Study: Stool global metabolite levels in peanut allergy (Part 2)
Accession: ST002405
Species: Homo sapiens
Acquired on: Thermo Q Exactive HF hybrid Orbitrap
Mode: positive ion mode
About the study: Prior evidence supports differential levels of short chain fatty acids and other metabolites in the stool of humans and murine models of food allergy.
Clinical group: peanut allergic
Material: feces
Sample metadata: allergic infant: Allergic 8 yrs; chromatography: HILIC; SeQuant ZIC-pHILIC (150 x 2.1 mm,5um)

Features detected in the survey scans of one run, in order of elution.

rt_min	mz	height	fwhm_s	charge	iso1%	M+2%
4.58	232.1547	2.3e5	44	-	-	-
4.58	199.0760	1.6e5	18	-	-	-
4.58	160.0433	1.6e5	15	-	-	-
4.58	204.0870	1.5e5	24	-	-	-
4.58	183.0851	1.3e5	22	-	-	-
4.58	171.0656	1.2e5	43	-	-	-
4.60	127.0394	3.8e5	27	-	-	-
4.60	216.1235	1.4e5	19	-	-	-
4.60	124.0588	1.2e5	5	-	-	-
4.60	243.0968	1.1e5	20	-	-	-
4.62	382.1510	3.4e5	42	1	20	-
4.62	175.1162	1.4e5	28	-	-	-
4.62	208.0975	1.3e5	10	-	-	-
4.62	125.0714	1.3e5	36	-	-	-
4.62	346.1479	1.1e5	53	-	-	-
4.62	83.0498	9.5e4	31	-	-	-
4.64	127.0507	3.2e5	32	-	-	-
4.64	278.1245	3.1e5	23	-	-	-
4.64	235.9132	2.3e5	7	-	-	-
4.64	168.0660	2.1e5	18	-	-	-
4.64	211.1080	2.0e5	30	-	-	-
4.64	233.9153	1.7e5	12	-	-	-
4.64	211.1333	1.7e5	36	-	-	-
4.64	79.0219	1.4e5	22	-	-	-
4.64	218.0956	1.1e5	13	-	-	-
4.64	130.9668	1.0e5	8	-	-	-
4.66	230.1025	4.5e5	24	-	-	-
4.66	203.0919	3.4e5	27	-	-	-
4.66	225.1242	2.2e5	10	-	-	-
4.66	201.1239	1.3e5	29	-	-	-
4.66	101.0797	1.3e5	12	-	-	-
4.68	246.1344	2.7e5	11	-	-	-
4.68	200.0558	1.3e5	18	-	-	-
4.70	235.1193	5.1e5	23	1	11	-
4.70	222.0755	2.1e5	9	-	-	-
4.70	233.1501	1.5e5	12	-	-	-
4.70	228.1239	1.3e5	32	-	-	-
4.70	336.1670	1.2e5	12	-	-	-
4.70	203.1035	1.2e5	9	-	-	-
4.70	227.0904	1.0e5	37	-	-	-
4.72	293.1142	2.5e5	57	-	-	-
4.72	317.1116	1.2e5	37	-	-	-
4.72	194.0821	1.1e5	10	-	-	-
4.72	235.9143	9.6e4	7	-	-	-
4.74	243.0987	1.2e5	25	-	-	-
4.74	317.1149	1.2e5	35	-	-	-
4.74	167.0928	9.3e4	8	-	-	-
4.77	211.1083	2.1e5	18	-	-	-
4.77	152.1285	1.8e5	46	-	-	-
4.77	204.0698	1.7e5	9	-	-	-
4.77	198.0758	1.4e5	14	-	-	-
4.77	196.0976	1.3e5	8	-	-	-
4.77	133.0864	1.1e5	7	-	-	-
4.79	254.1015	4.8e5	10	-	-	-
4.79	135.1021	3.8e5	15	-	-	-
4.79	382.1480	3.2e5	41	1	23	-
4.79	226.1079	2.7e5	15	-	-	-
4.79	167.0707	2.2e5	28	-	-	-
4.79	199.1080	2.0e5	22	-	-	-
4.79	218.0962	1.5e5	27	-	-	-
4.79	141.0742	1.1e5	17	-	-	-
4.79	199.0761	1.1e5	18	-	-	-
4.81	135.1019	4.0e5	25	-	-	-
4.81	213.0990	1.7e5	10	-	-	-
4.81	152.1002	1.1e5	22	-	-	-
4.85	120.0661	1.3e5	20	-	-	-
4.85	191.0457	1.3e5	12	-	-	-
4.85	126.0552	1.0e5	5	-	-	-
4.87	97.0402	2.1e5	14	-	-	-
4.87	189.0762	1.9e5	24	-	-	-
4.87	336.1635	1.7e5	33	-	-	-
4.87	320.1310	1.5e5	24	-	-	-
4.87	217.0712	1.3e5	23	-	-	-
4.87	86.0970	1.2e5	62	-	-	-
4.87	155.0950	9.9e4	20	-	-	-
4.89	502.2977	5.2e5	20	-	-	-
4.89	222.0764	4.5e5	20	-	-	-
4.89	235.1199	3.0e5	9	-	-	-
4.89	293.1118	2.5e5	60	1	21	-
4.89	201.1237	1.8e5	31	-	-	-
4.89	118.0869	1.8e5	9	-	-	-
4.89	210.1130	1.8e5	26	-	-	-
4.89	192.1233	1.6e5	58	-	-	-
4.89	243.1350	1.4e5	52	-	-	-
4.89	229.1551	1.4e5	30	-	-	-
4.89	215.1392	1.3e5	39	-	-	-
4.89	341.1229	1.3e5	26	-	-	-
4.89	138.0553	1.2e5	17	-	-	-
4.89	123.0441	1.2e5	14	-	-	-
4.89	201.0949	1.1e5	13	-	-	-
4.89	183.0658	9.8e4	56	-	-	-
4.89	213.0870	9.5e4	8	-	-	-
4.89	328.1407	9.2e4	59	-	-	-
4.89	274.1768	9.1e4	52	-	-	-
4.91	250.1278	4.6e5	14	-	-	-
4.91	224.0921	3.5e5	27	-	-	-
4.91	173.0788	2.9e5	15	-	-	-
4.91	95.0611	2.2e5	25	-	-	-
4.91	160.1332	2.2e5	20	-	-	-
4.91	162.1127	1.9e5	20	-	-	-
4.91	141.0663	1.5e5	17	-	-	-
4.91	167.0932	1.5e5	16	-	-	-
4.91	243.1331	1.4e5	50	-	-	-
4.91	133.0865	1.3e5	14	-	-	-
4.93	273.0960	4.9e5	26	1	11	-
4.93	189.1237	3.2e5	26	-	-	-
4.93	224.0921	2.8e5	33	-	-	-
4.93	98.0607	2.5e5	21	-	-	-
4.93	163.1332	2.4e5	61	-	-	-
4.93	225.1224	2.0e5	51	-	-	-
4.93	162.0552	1.8e5	14	-	-	-
4.93	114.0554	1.8e5	30	-	-	-
4.93	336.1667	1.4e5	17	-	-	-
4.93	227.0924	1.4e5	32	-	-	-
4.93	224.1290	1.3e5	40	-	-	-
4.93	281.1509	1.1e5	64	-	-	-
4.93	185.0812	1.1e5	18	-	-	-
4.93	198.1127	1.0e5	38	-	-	-
4.93	187.0970	9.9e4	61	-	-	-
4.96	160.0601	2.2e5	25	-	-	-
4.96	220.1182	1.8e5	21	-	-	-
4.96	228.1240	1.4e5	119	-	-	-
4.96	195.1383	1.3e5	28	-	-	-
4.96	364.1581	1.2e5	43	-	-	-
4.96	112.0875	1.1e5	38	-	-	-
4.98	227.1029	2.9e5	17	-	-	-
4.98	226.1179	1.0e5	19	-	-	-
4.98	246.0963	9.5e4	29	-	-	-
5.00	156.0659	2.0e5	36	-	-	-
5.00	211.1330	1.6e5	13	-	-	-
5.00	123.0445	1.5e5	17	-	-	-
5.00	204.0872	1.4e5	35	-	-	-
5.00	217.0711	1.0e5	16	-	-	-
5.00	341.1194	9.9e4	37	-	-	-
5.02	273.0975	5.6e5	20	1	11	-
5.02	157.0612	5.6e5	31	-	-	-
5.02	232.1548	3.9e5	25	-	-	-
5.02	238.1288	3.5e5	22	-	-	-
5.02	226.1079	3.3e5	22	-	-	-
5.02	196.1183	2.9e5	23	-	-	-
5.02	179.0916	1.6e5	16	-	-	-
5.02	149.0713	1.5e5	16	-	-	-
5.02	174.1241	1.5e5	26	-	-	-
5.02	197.0813	1.4e5	20	-	-	-
5.02	213.0875	1.1e5	20	-	-	-
5.02	210.0765	1.1e5	13	-	-	-
5.02	281.1483	9.3e4	64	-	-	-
5.04	141.0551	3.0e5	24	-	-	-
5.04	188.0380	2.7e5	27	-	-	-
5.04	251.1036	1.5e5	32	-	-	-
5.04	232.1182	1.4e5	53	-	-	-
5.04	127.0508	1.3e5	8	-	-	-
5.04	161.0925	1.3e5	21	-	-	-
5.07	197.0923	1.5e5	42	-	-	-
5.07	213.1491	1.3e5	36	-	-	-
5.09	201.1240	1.1e5	18	-	-	-
5.11	238.1292	3.4e5	12	-	-	-
5.11	220.1183	2.1e5	15	-	-	-
5.11	211.1333	2.0e5	26	-	-	-
5.11	145.0976	1.8e5	23	-	-	-
5.11	255.0847	1.5e5	19	-	-	-
5.11	138.0552	1.3e5	6	-	-	-
5.11	195.1229	1.1e5	12	-	-	-
5.11	236.1139	1.1e5	30	-	-	-
5.11	306.1533	1.1e5	26	-	-	-
5.14	236.1835	4.9e5	70	-	-	-
5.14	222.0765	4.3e5	19	-	-	-
5.14	250.1294	3.6e5	12	-	-	-
5.14	222.0875	3.4e5	24	-	-	-
5.14	202.1077	2.7e5	65	-	-	-
5.14	224.1135	2.0e5	23	-	-	-
5.14	239.0903	1.4e5	36	-	-	-
5.14	273.1796	1.3e5	35	-	-	-
5.14	185.0814	1.3e5	46	-	-	-
5.16	212.1026	2.0e5	41	-	-	-
5.16	246.1695	1.7e5	35	-	-	-
5.16	224.1120	1.5e5	27	-	-	-
5.16	239.0919	1.4e5	50	-	-	-
5.16	197.0815	1.3e5	19	-	-	-
5.16	213.1491	1.2e5	22	-	-	-
5.16	297.0961	1.2e5	28	-	-	-
5.18	143.0820	2.9e5	22	-	-	-
5.18	251.1015	1.4e5	26	-	-	-
5.20	223.1081	2.6e5	28	-	-	-
5.20	229.1552	2.5e5	15	-	-	-
5.20	102.0919	2.3e5	27	-	-	-
5.20	296.1115	2.3e5	37	-	-	-
5.20	204.1426	1.9e5	40	-	-	-
5.20	174.1489	1.7e5	11	-	-	-
5.20	345.1065	1.5e5	39	-	-	-
5.20	143.0900	1.2e5	43	-	-	-
5.20	217.1194	1.1e5	10	-	-	-
5.20	484.3050	9.5e4	27	-	-	-
5.22	138.0554	1.7e5	18	-	-	-
5.22	255.0850	1.5e5	28	-	-	-
5.22	273.1821	1.3e5	40	-	-	-
5.22	123.0446	1.3e5	28	-	-	-
5.22	270.1327	1.1e5	39	-	-	-
5.22	277.1559	9.3e4	14	-	-	-
5.22	324.1427	9.1e4	46	-	-	-
